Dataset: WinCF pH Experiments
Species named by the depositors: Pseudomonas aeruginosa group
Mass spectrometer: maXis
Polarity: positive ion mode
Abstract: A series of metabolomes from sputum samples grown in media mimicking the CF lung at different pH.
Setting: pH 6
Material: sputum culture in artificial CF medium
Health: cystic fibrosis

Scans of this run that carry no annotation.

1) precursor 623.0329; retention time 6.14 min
(122.0590, 38)  (150.0507, 45)  (247.1101, 50)  (255.0630, 58)  (295.1472, 44)  (323.2455, 46)  (337.2788, 48)  (339.2905, 44)  (342.3317, 40)  (348.2712, 38)  (349.3178, 50)  (389.1613, 42)  (394.9390, 42)  (424.9171, 53)  (475.2113, 67)  (486.8460, 47)  (493.2356, 55)  (494.1274, 42)  (519.2538, 49)  (542.3105, 39)  (566.8616, 41)  (623.0341, 100)

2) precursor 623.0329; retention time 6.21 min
(104.1104, 87)  (144.0634, 49)  (148.9910, 49)  (164.9339, 49)  (265.0120, 76)  (281.1652, 41)  (294.2343, 49)  (325.2928, 41)  (336.1589, 52)  (341.2953, 45)  (360.7788, 46)  (395.2747, 51)  (419.1917, 43)  (447.1843, 43)  (453.1224, 46)  (475.2166, 74)  (477.2360, 47)  (477.9745, 45)  (532.2386, 59)  (540.0085, 82)  (558.0084, 46)  (623.0241, 100)

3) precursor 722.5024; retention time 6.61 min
(104.1062, 11)  (120.0774, 10)  (131.0686, 10)  (133.0856, 14)  (165.0885, 17)  (167.1057, 13)  (177.1084, 10)  (184.0716, 100)  (185.0705, 10)  (247.2036, 17)  (279.1886, 12)  (291.2309, 12)  (309.1856, 13)  (335.2498, 13)  (353.2258, 12)  (359.8881, 10)  (388.3691, 12)  (391.2498, 11)  (448.2943, 10)  (526.2937, 18)  (530.2360, 11)  (569.1586, 11)

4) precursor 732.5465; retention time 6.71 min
(133.0851, 13)  (178.1126, 6)  (183.8962, 5)  (183.9582, 5)  (184.0283, 5)  (184.0717, 100)  (185.0749, 6)  (191.1198, 5)  (247.2476, 5)  (283.1720, 5)  (298.1565, 5)  (301.8024, 5)  (314.9015, 5)  (339.2859, 6)  (353.2224, 6)  (382.2722, 5)  (391.2826, 5)  (454.0834, 5)  (459.2573, 10)  (521.5119, 5)  (547.3269, 6)  (548.3403, 6)

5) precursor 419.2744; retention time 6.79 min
(106.0766, 15)  (122.0610, 11)  (122.0940, 13)  (133.0979, 11)  (136.9272, 11)  (155.0711, 11)  (167.8052, 11)  (171.0596, 14)  (176.9728, 13)  (184.0712, 20)  (265.2706, 11)  (274.9072, 11)  (285.0545, 11)  (287.3109, 15)  (294.1265, 11)  (319.1907, 11)  (339.2341, 11)  (362.3431, 11)  (364.1806, 11)  (364.3399, 12)  (416.3363, 11)  (419.2747, 100)

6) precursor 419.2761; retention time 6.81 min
(127.0389, 9)  (129.0159, 9)  (138.0975, 8)  (142.0592, 15)  (161.0589, 9)  (184.0742, 10)  (191.1143, 12)  (228.9701, 8)  (242.9346, 10)  (243.0988, 8)  (278.0309, 9)  (287.0890, 8)  (293.1377, 12)  (303.2095, 8)  (321.2352, 13)  (322.8632, 8)  (343.2886, 9)  (347.1481, 8)  (357.1935, 10)  (394.2006, 8)  (404.6805, 9)  (419.2760, 100)

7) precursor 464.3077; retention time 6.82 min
(63.8982, 26)  (128.0581, 22)  (151.1509, 20)  (155.0045, 25)  (184.0715, 20)  (201.0730, 19)  (242.1111, 24)  (245.1330, 22)  (269.0627, 19)  (274.1369, 22)  (274.2258, 27)  (279.2653, 23)  (293.1222, 18)  (294.3134, 59)  (295.3128, 27)  (312.3323, 22)  (313.0876, 19)  (325.2822, 20)  (343.1671, 31)  (381.3387, 19)  (461.3000, 22)  (464.3044, 100)

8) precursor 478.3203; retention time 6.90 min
(123.1176, 4)  (150.9749, 3)  (162.9995, 2)  (165.0386, 2)  (174.0579, 3)  (177.1053, 2)  (179.0682, 3)  (181.0554, 2)  (213.1261, 2)  (251.0440, 2)  (313.9709, 2)  (329.1979, 5)  (341.2072, 3)  (364.1811, 2)  (377.3548, 2)  (381.0708, 2)  (417.3379, 3)  (425.8845, 3)  (434.2857, 2)  (470.3953, 2)  (476.0555, 2)  (478.3206, 100)

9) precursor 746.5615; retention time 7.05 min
(133.0832, 18)  (135.0014, 8)  (162.9488, 7)  (177.1120, 6)  (180.9458, 6)  (184.0718, 100)  (195.1224, 6)  (204.1769, 8)  (221.1324, 13)  (265.2451, 7)  (271.2876, 9)  (284.9945, 6)  (288.1745, 7)  (308.2945, 7)  (309.2116, 8)  (310.2906, 7)  (321.2472, 6)  (399.1533, 6)  (496.8928, 6)  (547.3253, 8)  (563.1996, 7)  (744.5668, 7)

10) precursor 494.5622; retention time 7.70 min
(97.1016, 13)  (111.1183, 11)  (112.9318, 13)  (139.0782, 12)  (140.0739, 15)  (149.0931, 11)  (155.0023, 15)  (156.1676, 12)  (184.0744, 13)  (234.1517, 15)  (239.1390, 21)  (242.2829, 22)  (251.0947, 16)  (264.2622, 13)  (322.3444, 17)  (323.3513, 21)  (327.1962, 13)  (340.3086, 18)  (448.3542, 16)  (468.9485, 12)  (470.3442, 12)  (494.5659, 100)

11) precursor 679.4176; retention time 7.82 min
(122.0943, 8)  (135.1100, 8)  (151.0801, 9)  (184.0729, 20)  (200.9688, 8)  (268.1234, 11)  (269.1248, 8)  (293.2177, 8)  (324.1898, 9)  (327.1888, 9)  (335.3288, 8)  (358.2314, 9)  (376.2979, 8)  (377.3166, 8)  (381.1372, 8)  (387.2346, 8)  (455.0628, 8)  (525.1821, 8)  (537.5120, 9)  (581.2373, 10)  (677.2710, 9)  (679.4177, 100)

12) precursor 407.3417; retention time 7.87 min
(93.0855, 17)  (105.0658, 16)  (107.0987, 17)  (125.0032, 17)  (148.1139, 15)  (158.9669, 14)  (184.0726, 59)  (185.0757, 14)  (186.0752, 19)  (264.2647, 40)  (267.9063, 12)  (281.1352, 13)  (307.7258, 13)  (331.2177, 12)  (331.3220, 13)  (342.2507, 17)  (343.2444, 17)  (348.2971, 13)  (377.3433, 12)  (405.3025, 15)  (405.3405, 12)  (407.3399, 100)

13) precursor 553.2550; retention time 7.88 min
(109.0972, 12)  (119.0859, 18)  (120.0872, 11)  (133.0684, 13)  (161.0161, 11)  (163.1443, 10)  (213.1581, 10)  (217.1233, 11)  (217.1965, 14)  (269.2551, 10)  (281.0487, 14)  (301.1399, 10)  (304.1692, 10)  (304.9393, 12)  (315.2827, 13)  (366.3467, 13)  (369.3470, 11)  (411.3780, 12)  (419.1745, 11)  (437.1822, 11)  (550.4185, 10)  (553.2546, 100)

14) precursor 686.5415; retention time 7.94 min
(130.0952, 12)  (133.0858, 52)  (134.0898, 14)  (177.1132, 36)  (184.0708, 100)  (211.2414, 31)  (221.1487, 17)  (222.1401, 13)  (255.2569, 12)  (281.1588, 13)  (290.2639, 13)  (299.2899, 46)  (301.1297, 15)  (325.3112, 16)  (335.2204, 15)  (343.2242, 12)  (343.3109, 17)  (377.3032, 14)  (404.3491, 13)  (407.3525, 14)  (419.2003, 14)  (613.3389, 15)

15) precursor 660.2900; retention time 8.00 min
(121.0969, 7)  (172.1124, 6)  (233.1793, 6)  (264.2704, 10)  (265.2572, 8)  (299.3455, 6)  (315.1981, 6)  (319.2873, 6)  (335.2050, 6)  (363.1427, 6)  (372.2907, 6)  (392.3206, 11)  (502.5363, 6)  (521.5079, 6)  (525.2549, 6)  (582.2513, 6)  (583.2399, 8)  (584.2656, 6)  (637.3083, 7)  (639.2899, 6)  (641.3019, 6)  (660.2883, 100)

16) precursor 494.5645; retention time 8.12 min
(84.9596, 4)  (125.1307, 4)  (147.1118, 5)  (164.9162, 5)  (175.1086, 4)  (186.0781, 4)  (236.1604, 4)  (242.2889, 4)  (248.1362, 6)  (252.1288, 5)  (270.3169, 4)  (296.1556, 4)  (309.2412, 4)  (325.2106, 4)  (384.4272, 5)  (441.3441, 4)  (447.7817, 5)  (465.4396, 6)  (475.3709, 4)  (490.2161, 4)  (492.4147, 5)  (494.5645, 100)

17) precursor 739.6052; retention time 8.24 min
(98.9851, 6)  (123.0383, 5)  (146.9793, 6)  (184.0720, 100)  (185.0770, 36)  (186.0748, 8)  (263.2355, 6)  (343.0090, 7)  (355.1642, 8)  (355.3703, 5)  (368.7706, 5)  (379.2779, 7)  (379.3464, 7)  (381.2980, 89)  (382.2979, 19)  (383.3018, 8)  (385.2316, 5)  (496.3882, 5)  (599.4933, 9)  (601.5157, 9)  (735.5577, 6)  (736.5657, 9)

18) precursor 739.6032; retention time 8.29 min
(124.9995, 6)  (137.0834, 7)  (179.1801, 6)  (184.0733, 100)  (185.0748, 30)  (186.0749, 14)  (281.1154, 6)  (335.2378, 7)  (351.2081, 6)  (353.2457, 10)  (363.3018, 6)  (375.2767, 6)  (381.2979, 68)  (382.2966, 28)  (383.3053, 7)  (385.2312, 10)  (432.8705, 6)  (456.4122, 8)  (582.3234, 6)  (599.4997, 11)  (736.5760, 10)  (737.5803, 8)

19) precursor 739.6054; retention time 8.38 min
(165.1202, 3)  (184.0717, 34)  (185.0761, 5)  (186.0769, 4)  (229.7796, 2)  (238.2294, 2)  (283.2954, 2)  (335.2626, 2)  (361.2808, 2)  (377.2386, 2)  (378.3345, 2)  (378.4016, 2)  (381.2957, 100)  (381.3657, 2)  (382.2996, 31)  (385.2298, 8)  (385.2766, 3)  (510.5614, 2)  (552.4901, 3)  (601.5114, 3)  (639.7714, 3)  (736.5625, 3)

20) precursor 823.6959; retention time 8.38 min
(98.8544, 2)  (104.1054, 2)  (160.9048, 2)  (168.8033, 2)  (184.0723, 100)  (185.0732, 7)  (186.0723, 2)  (221.1305, 2)  (264.2668, 2)  (314.2102, 2)  (347.2921, 2)  (381.2940, 3)  (383.9123, 2)  (385.2298, 2)  (409.2313, 2)  (423.3434, 49)  (423.4107, 2)  (424.3490, 14)  (461.2781, 2)  (538.4423, 2)  (721.9969, 2)  (765.5858, 2)

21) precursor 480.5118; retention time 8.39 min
(124.0345, 12)  (129.1038, 13)  (133.0613, 12)  (149.0248, 17)  (167.0388, 11)  (167.1108, 15)  (195.0952, 13)  (255.2532, 11)  (256.2574, 16)  (270.3060, 11)  (284.3034, 11)  (285.2963, 13)  (309.2543, 11)  (341.3038, 11)  (349.7227, 14)  (355.0736, 12)  (417.2400, 11)  (433.3289, 22)  (435.3256, 13)  (450.3546, 17)  (478.3807, 17)  (480.5139, 100)

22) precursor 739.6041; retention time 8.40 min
(121.9777, 2)  (135.1029, 2)  (164.0034, 2)  (184.0724, 36)  (185.0744, 9)  (186.0755, 3)  (231.1920, 2)  (255.1422, 2)  (263.1609, 2)  (381.2957, 100)  (382.2978, 22)  (383.3056, 5)  (385.2346, 2)  (385.2913, 2)  (395.4801, 2)  (449.9879, 2)  (599.4963, 2)  (600.5955, 2)  (601.5139, 3)  (682.4752, 3)  (683.4767, 2)  (683.5231, 3)

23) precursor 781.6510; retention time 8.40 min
(95.0887, 6)  (132.0978, 5)  (184.0725, 100)  (185.0747, 10)  (225.0824, 5)  (277.1895, 6)  (298.2249, 6)  (339.2873, 17)  (341.3025, 5)  (381.2911, 8)  (382.2996, 7)  (383.3051, 5)  (421.2819, 8)  (421.3227, 6)  (423.3420, 55)  (424.3468, 18)  (457.1253, 5)  (475.1710, 5)  (494.5645, 6)  (577.5064, 5)  (599.5074, 6)  (618.6413, 5)

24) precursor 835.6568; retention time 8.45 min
(54.9265, 17)  (133.0841, 14)  (161.0813, 15)  (164.0057, 13)  (184.0719, 100)  (185.0755, 28)  (196.2426, 13)  (205.0892, 13)  (263.2325, 13)  (283.0139, 12)  (361.2735, 25)  (363.2956, 21)  (366.1366, 20)  (461.0345, 15)  (485.2805, 16)  (489.3130, 14)  (510.6239, 16)  (575.4965, 33)  (577.5119, 17)  (647.5169, 16)  (695.6190, 18)  (776.5917, 15)

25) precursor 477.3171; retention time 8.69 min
(95.0848, 36)  (105.0718, 100)  (113.0056, 51)  (135.0498, 54)  (143.1058, 36)  (153.0555, 41)  (154.0531, 35)  (175.0794, 40)  (179.1825, 51)  (228.2246, 34)  (235.0190, 33)  (237.1110, 36)  (241.1562, 39)  (256.2626, 41)  (282.2460, 52)  (335.2410, 40)  (340.2896, 44)  (365.1964, 36)  (375.3147, 39)  (417.2826, 48)  (418.0405, 35)  (475.3336, 58)

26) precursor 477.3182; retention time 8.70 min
(107.0124, 49)  (111.0805, 56)  (134.0654, 58)  (135.0430, 83)  (137.9481, 54)  (153.0570, 66)  (175.0270, 52)  (210.0786, 82)  (233.1913, 66)  (287.2373, 61)  (311.3035, 52)  (365.1926, 49)  (366.1869, 60)  (378.2166, 53)  (381.1642, 54)  (381.2185, 62)  (402.4524, 73)  (416.4614, 100)  (459.4619, 52)  (475.2061, 57)  (475.3318, 87)  (475.3664, 57)

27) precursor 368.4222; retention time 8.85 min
(105.0742, 4)  (127.0364, 3)  (131.0897, 4)  (135.1142, 3)  (137.1412, 3)  (140.0851, 4)  (149.0925, 3)  (167.1029, 3)  (184.0672, 3)  (185.0729, 2)  (195.1025, 4)  (199.1688, 3)  (213.1180, 4)  (279.1284, 3)  (291.0763, 3)  (320.3315, 3)  (324.3318, 4)  (325.1129, 3)  (330.3920, 2)  (334.3385, 3)  (352.3535, 10)  (368.4226, 100)

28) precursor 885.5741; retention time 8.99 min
(184.0716, 21)  (185.0724, 13)  (240.0775, 9)  (263.1603, 8)  (265.1419, 9)  (283.0160, 17)  (413.2657, 38)  (414.0598, 7)  (414.2726, 12)  (444.8090, 7)  (451.3603, 13)  (459.4283, 7)  (473.3187, 14)  (474.3214, 15)  (475.3273, 9)  (494.5661, 93)  (495.2983, 100)  (495.5701, 65)  (496.3012, 29)  (496.5677, 12)  (497.3028, 13)  (882.7674, 8)

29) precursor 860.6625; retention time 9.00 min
(133.0868, 15)  (148.9354, 15)  (169.1955, 13)  (184.0724, 100)  (185.0761, 56)  (186.0186, 12)  (236.1330, 14)  (262.2465, 14)  (389.3072, 29)  (391.2860, 14)  (430.3270, 14)  (434.3438, 13)  (468.3496, 12)  (474.2841, 12)  (474.3478, 27)  (494.5717, 39)  (495.3006, 20)  (518.4938, 13)  (802.7720, 12)  (842.1030, 13)  (856.7029, 13)  (857.7295, 18)

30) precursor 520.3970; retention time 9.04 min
(126.0554, 7)  (127.1536, 8)  (128.0854, 6)  (170.0873, 7)  (176.7938, 7)  (184.0693, 6)  (254.2467, 100)  (255.2490, 40)  (263.2005, 7)  (267.1508, 10)  (322.3463, 6)  (359.2146, 6)  (368.2370, 7)  (405.3216, 9)  (414.0563, 7)  (423.3707, 6)  (447.3453, 6)  (473.2766, 8)  (481.5285, 6)  (490.4327, 6)  (512.5865, 6)  (520.3937, 33)
